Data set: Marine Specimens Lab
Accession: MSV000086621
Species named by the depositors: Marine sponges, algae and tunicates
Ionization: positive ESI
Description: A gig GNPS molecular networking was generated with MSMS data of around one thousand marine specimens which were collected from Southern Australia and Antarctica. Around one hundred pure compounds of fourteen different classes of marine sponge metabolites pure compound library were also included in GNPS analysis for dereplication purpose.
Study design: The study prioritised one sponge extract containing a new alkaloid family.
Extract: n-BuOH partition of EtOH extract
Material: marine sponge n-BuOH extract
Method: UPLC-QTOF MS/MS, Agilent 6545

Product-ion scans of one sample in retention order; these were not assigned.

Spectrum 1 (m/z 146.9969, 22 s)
55.026	19
55.930	12
57.932	1
58.057	24
65.031	50
68.006	6
68.974	100
69.974	8
71.922	18
72.010	5
78.036	18
79.013	46
81.035	21
87.975	40
89.971	11
101.983	24
107.023	18

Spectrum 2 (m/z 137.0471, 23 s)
53.007	7
55.023	100
56.006	6
58.947	28
59.948	9
60.943	6
60.980	67
63.017	7
65.006	18
65.989	6
67.021	12
68.005	13
77.030	7
78.026	15
92.016	10
93.016	10
94.030	14
119.025	8

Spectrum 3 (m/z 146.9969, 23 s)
50.009	18
53.034	31
55.024	37
55.925	16
58.058	98
59.066	23
62.011	19
63.990	54
65.034	30
68.975	66
70.970	32
77.027	32
79.012	100
87.974	39
92.040	29
102.991	28
106.037	23
123.048	19

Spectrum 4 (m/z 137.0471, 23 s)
51.018	6
55.023	100
56.024	6
58.947	5
60.944	13
60.979	22
65.006	26
65.032	7
66.008	5
67.021	5
78.025	9
79.032	13
80.039	5
82.030	14
92.013	8
92.037	5
110.020	9
119.021	6

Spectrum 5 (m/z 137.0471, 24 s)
52.025	4
53.032	5
55.023	100
58.947	6
60.980	16
65.005	12
66.011	7
67.021	18
67.047	10
77.028	6
79.033	6
82.034	10
84.069	6
92.012	15
94.031	11
106.041	6
110.019	5
119.023	14

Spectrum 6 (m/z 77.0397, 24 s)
50.009	40
51.016	28
52.015	13
53.032	9
60.999	19
62.983	26
63.935	7
63.990	100
64.997	15

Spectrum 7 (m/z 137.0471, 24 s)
52.025	8
55.023	100
55.047	11
58.947	8
60.942	14
60.981	29
65.007	26
65.029	19
67.024	14
76.917	7
80.038	11
82.033	18
92.013	13
92.038	6
94.055	8
95.011	8
110.023	9
120.007	6

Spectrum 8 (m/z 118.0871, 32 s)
51.068	37
53.988	20
55.952	11
55.982	100
56.992	11
61.035	23
61.060	10
64.068	13
65.090	43
67.080	20
72.990	81
76.009	15
77.090	27
90.960	24
92.105	14
92.955	18
102.983	17
106.122	14

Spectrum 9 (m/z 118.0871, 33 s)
51.071	94
55.984	100
56.981	30
57.982	13
59.003	55
61.062	13
65.090	57
67.082	49
72.990	54
76.992	15
77.016	34
77.066	22
77.093	48
78.097	13
89.094	16
90.961	47
94.099	26
100.995	12

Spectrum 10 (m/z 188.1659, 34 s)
57.079	51
71.063	68
83.102	100
90.958	9
99.974	26
101.117	37
103.062	44
117.117	29
118.133	33

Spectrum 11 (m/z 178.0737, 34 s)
53.060	39
55.076	42
57.012	12
68.076	13
69.096	12
72.988	13
79.082	30
80.077	22
80.088	16
81.060	11
81.079	12
93.064	19
95.098	13
102.052	14
102.999	13
120.142	13
134.102	11
135.094	100

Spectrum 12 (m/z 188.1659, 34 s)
57.083	88
82.999	5
83.104	100
102.093	31

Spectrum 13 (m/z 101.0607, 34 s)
50.061	39
51.071	100
55.984	61
57.982	5
63.073	33
72.989	25
77.092	3

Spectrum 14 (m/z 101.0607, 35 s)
50.016	16
51.024	100
52.026	3
53.041	5
55.935	4
58.067	1
65.924	2
74.017	3
75.026	3
77.040	25
78.044	1

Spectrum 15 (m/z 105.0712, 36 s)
50.014	12
51.022	100
51.050	2
52.024	3
65.038	1
75.020	2
77.038	21
78.040	2
89.038	2

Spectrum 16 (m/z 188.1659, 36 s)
55.053	100
56.055	8
58.064	5
59.048	22
60.050	2
60.079	15
61.084	2
74.068	2
79.043	2
83.050	12
145.078	2

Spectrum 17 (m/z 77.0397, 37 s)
50.015	81
51.023	100
51.111	1
52.026	13
62.012	4
62.989	4
63.997	12
73.007	1
74.013	5
77.043	3

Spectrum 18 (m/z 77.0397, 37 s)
50.016	47
51.024	100
51.563	2
52.026	11
62.014	7
63.024	3
63.997	4
74.015	6
77.040	10

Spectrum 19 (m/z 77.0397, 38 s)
50.016	72
51.024	100
51.159	1
51.186	2
52.032	5
53.040	11
61.010	5
63.023	3
63.999	5
74.015	4
75.018	5
77.040	6

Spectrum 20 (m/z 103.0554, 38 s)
50.016	12
51.024	100
52.027	4
53.039	1
63.023	2
65.041	1
77.040	24
78.042	1

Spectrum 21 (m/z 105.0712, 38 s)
50.014	11
51.022	100
52.026	3
54.031	1
65.039	1
74.014	1
75.022	2
77.037	33
78.043	1
79.052	1
103.051	2

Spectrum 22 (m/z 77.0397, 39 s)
50.014	41
50.969	4
51.022	100
53.037	10
62.013	4
62.987	11
63.998	24
64.027	2
74.015	4
75.022	5
77.038	6

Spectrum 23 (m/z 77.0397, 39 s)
50.016	80
50.094	1
50.971	5
51.023	100
51.307	2
51.369	4
52.028	16
53.038	10
59.999	1
61.008	6
62.018	16
62.990	38
63.022	6
63.999	44
74.923	4
77.042	8

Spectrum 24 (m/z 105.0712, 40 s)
50.013	10
51.021	100
52.025	11
53.033	2
65.037	1
77.036	11

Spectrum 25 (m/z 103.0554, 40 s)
50.013	12
51.021	100
52.024	4
53.036	1
58.062	2
62.012	2
63.020	2
66.043	1
74.012	2
77.037	20
78.040	3

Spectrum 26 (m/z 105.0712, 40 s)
50.062	10
51.070	100
52.075	7
61.038	1
74.973	2
75.074	1
77.093	23
78.097	5
88.964	3

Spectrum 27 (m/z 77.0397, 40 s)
50.062	49
50.157	2
51.045	3
51.069	71
52.065	13
53.086	12
59.045	2
61.035	3
63.040	66
64.048	100
64.109	5
66.045	2
74.069	1
74.973	3

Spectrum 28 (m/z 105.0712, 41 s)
50.014	16
51.022	100
52.025	7
53.039	3
60.985	1
62.988	2
74.920	3
77.038	37
78.043	5
79.050	1
79.987	4
91.053	2

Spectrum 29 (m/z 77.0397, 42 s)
50.016	25
50.437	1
50.969	5
50.979	5
51.023	47
52.020	1
53.040	4
61.011	3
62.990	42
63.024	3
63.999	100
64.405	1

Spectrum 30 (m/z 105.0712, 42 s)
50.061	3
51.070	100
52.075	12
53.083	4
61.035	1
74.973	5
75.078	3
77.092	18
78.098	3
79.094	4
79.106	5

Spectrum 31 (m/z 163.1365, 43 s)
51.071	17
51.988	13
56.022	13
56.988	4
57.020	15
61.035	21
65.089	11
66.098	28
67.092	25
67.986	5
79.108	25
80.104	47
85.012	17
92.105	97
93.112	100
94.116	29
107.004	8
108.112	16

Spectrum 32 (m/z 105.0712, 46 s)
50.014	18
51.022	100
52.027	10
53.037	3
54.039	3
74.919	2
76.030	3
77.037	25
93.056	5
95.048	3

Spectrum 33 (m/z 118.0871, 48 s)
51.070	45
55.986	100
57.983	25
59.003	21
61.062	40
63.070	28
64.084	9
65.062	19
65.091	56
67.082	88
72.989	28
74.973	15
77.068	40
77.093	94
88.992	39
90.099	24
90.961	19
94.094	48

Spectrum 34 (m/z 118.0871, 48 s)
51.070	95
52.077	17
53.060	12
54.079	13
55.983	100
59.005	15
61.062	10
63.075	21
65.089	11
66.092	32
67.080	47
67.091	17
72.991	31
73.994	13
77.091	44
90.957	10
91.959	14
94.096	13

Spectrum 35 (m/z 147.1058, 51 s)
59.072	27
62.012	22
65.038	26
68.982	19
72.937	19
77.038	83
78.045	37
79.053	21
90.045	22
91.055	100
92.058	28
96.987	17
103.052	49
117.058	17
128.048	16
130.063	28
144.082	19
145.083	18

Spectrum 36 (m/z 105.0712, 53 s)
50.015	12
51.022	100
52.028	4
60.987	6
62.979	3
63.020	1
66.031	2
66.043	1
67.044	4
74.921	4
75.023	2
75.957	4
77.036	24
78.042	4
79.051	4
93.055	8

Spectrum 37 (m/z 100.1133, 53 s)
50.014	7
51.022	23
54.039	10
55.933	100
56.933	5
57.932	3
58.065	6
59.069	2
60.984	10
62.988	10
68.954	3
71.929	21
72.935	34
73.934	6
77.037	12
86.003	4

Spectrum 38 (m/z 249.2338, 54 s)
70.038	5
79.106	12
80.079	6
80.103	6
85.024	4
91.110	5
93.114	17
94.122	100
95.123	8
108.046	4
108.139	59
121.137	4
126.098	15
127.104	5
132.110	5
150.189	5
164.207	9
192.162	4

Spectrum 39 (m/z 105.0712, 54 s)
50.062	35
51.070	100
52.075	8
54.085	1
55.981	3
56.047	1
61.034	9
63.076	5
65.092	8
77.019	8
77.091	38
79.096	7
79.106	5
80.109	5

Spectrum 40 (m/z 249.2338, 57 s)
65.037	11
67.056	13
77.038	15
78.032	15
80.022	13
80.048	46
82.065	22
92.048	15
94.064	100
95.065	18
108.079	44
109.077	14
110.034	12
110.076	10
134.034	9
135.030	71
161.047	15
164.143	19

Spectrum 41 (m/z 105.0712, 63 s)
50.014	12
51.023	100
52.028	4
53.036	8
53.940	3
59.928	2
60.988	1
74.016	2
74.920	6
77.038	58
79.056	2
87.927	1
91.046	1
91.920	2

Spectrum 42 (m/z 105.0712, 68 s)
50.015	11
51.023	100
52.027	14
53.042	2
60.985	3
77.038	26

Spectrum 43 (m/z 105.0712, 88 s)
50.014	15
51.022	100
52.028	6
55.933	4
60.985	1
62.012	2
64.026	1
77.038	35
79.053	7
90.046	1

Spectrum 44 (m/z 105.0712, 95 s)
50.015	29
51.023	100
52.025	4
52.034	3
53.039	2
60.988	6
63.020	2
65.036	10
74.919	11
75.024	3
77.038	11
78.034	9
89.036	3
90.902	3
91.056	3

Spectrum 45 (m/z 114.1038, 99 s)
55.027	100
55.051	18
55.931	23
56.054	9
57.932	21
58.062	46
58.952	4
59.070	5
63.021	28
70.060	7
72.078	44
72.933	20
75.019	8
89.035	25
90.043	14

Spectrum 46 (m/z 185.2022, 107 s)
56.057	34
65.037	21
71.083	73
77.036	76
79.056	12
81.067	28
82.060	22
86.012	19
91.051	29
95.047	45
101.035	34
105.068	100
112.118	30
115.052	30
116.052	17
130.057	47
130.073	14
156.072	25

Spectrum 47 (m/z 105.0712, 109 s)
49.976	16
50.983	100
55.013	3
59.026	4
62.982	8
64.995	8
67.010	3
74.876	8
74.977	3
75.883	2
76.966	3
76.993	40
77.994	2
80.002	3
88.992	5
89.900	2
91.006	11
97.860	4

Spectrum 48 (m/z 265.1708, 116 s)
67.054	5
72.044	4
81.032	4
84.081	3
91.057	3
96.086	3
110.060	4
116.048	7
117.053	3
138.052	3
153.100	3
167.068	8
168.080	20
169.083	4
192.066	4
194.079	6
195.089	100
196.093	27

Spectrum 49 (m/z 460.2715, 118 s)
81.027	11
95.000	9
99.032	9
100.034	10
105.018	11
121.049	19
149.080	8
152.017	16
165.021	8
192.042	9
201.109	10
210.022	28
222.020	100
223.022	9
226.060	9
239.070	9
442.223	11
443.210	10

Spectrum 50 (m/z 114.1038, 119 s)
54.989	100
55.015	9
56.036	8
57.892	24
58.024	14
61.974	6
62.980	10
64.995	13
69.002	31
72.036	7
97.034	7

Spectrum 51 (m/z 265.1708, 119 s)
55.052	13
77.039	5
78.035	5
79.047	4
79.075	9
107.046	9
116.044	6
129.051	9
154.063	5
167.066	7
168.080	16
169.078	6
179.087	5
193.071	9
194.087	4
195.088	100
196.089	31
198.098	5

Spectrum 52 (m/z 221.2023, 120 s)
55.992	15
68.005	12
70.021	11
77.989	12
78.999	33
80.002	17
81.011	34
82.019	18
83.015	100
87.029	11
94.006	24
95.013	42
97.027	37
107.013	19
108.019	36
109.027	10
151.069	20
165.083	12

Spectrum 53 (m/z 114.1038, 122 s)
50.983	14
52.997	9
54.988	100
55.013	19
55.993	5
56.015	8
58.023	9
62.982	10
64.995	12
72.036	40
77.993	8
88.990	16
98.034	2

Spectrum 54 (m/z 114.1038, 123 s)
53.993	9
54.988	100
55.014	21
56.017	4
59.006	15
64.997	24
72.036	39
72.896	13
74.887	6
88.990	10
97.028	4

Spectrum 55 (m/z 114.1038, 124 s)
54.989	100
55.011	7
56.016	10
58.024	2
62.981	20
64.996	10
97.028	3

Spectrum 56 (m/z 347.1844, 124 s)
68.991	100
83.004	71
91.006	59
92.010	72
95.015	81
105.020	85
108.046	89
110.016	59
110.032	64
112.025	60
114.052	70
120.976	63
149.079	52
176.072	61
179.029	65
179.059	57
232.864	48
333.062	52

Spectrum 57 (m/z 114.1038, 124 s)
52.998	10
54.990	100
55.013	18
55.918	3
56.923	10
59.950	4
62.980	14
72.039	24
74.974	10
88.996	9
97.025	8

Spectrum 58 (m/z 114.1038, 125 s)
52.998	21
54.989	96
55.894	25
56.008	21
58.024	66
58.892	32
62.980	100
64.997	44
70.019	6
73.969	8
75.986	5
76.994	37
86.977	16
89.993	17
91.008	25

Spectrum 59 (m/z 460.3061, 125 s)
58.026	31
59.008	83
69.025	31
81.024	75
95.040	38
107.037	36
119.035	36
133.055	30
152.020	38
164.016	66
176.089	29
178.032	65
206.026	43
222.060	84
233.140	31
384.197	76
442.249	100
443.256	30

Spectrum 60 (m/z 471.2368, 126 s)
85.024	33
95.084	79
108.054	49
114.100	41
135.038	100
136.008	77
137.012	43
146.078	34
149.056	39
166.081	37
177.099	36
178.082	53
189.073	43
203.176	35
205.077	83
235.062	36
289.097	58
291.113	52
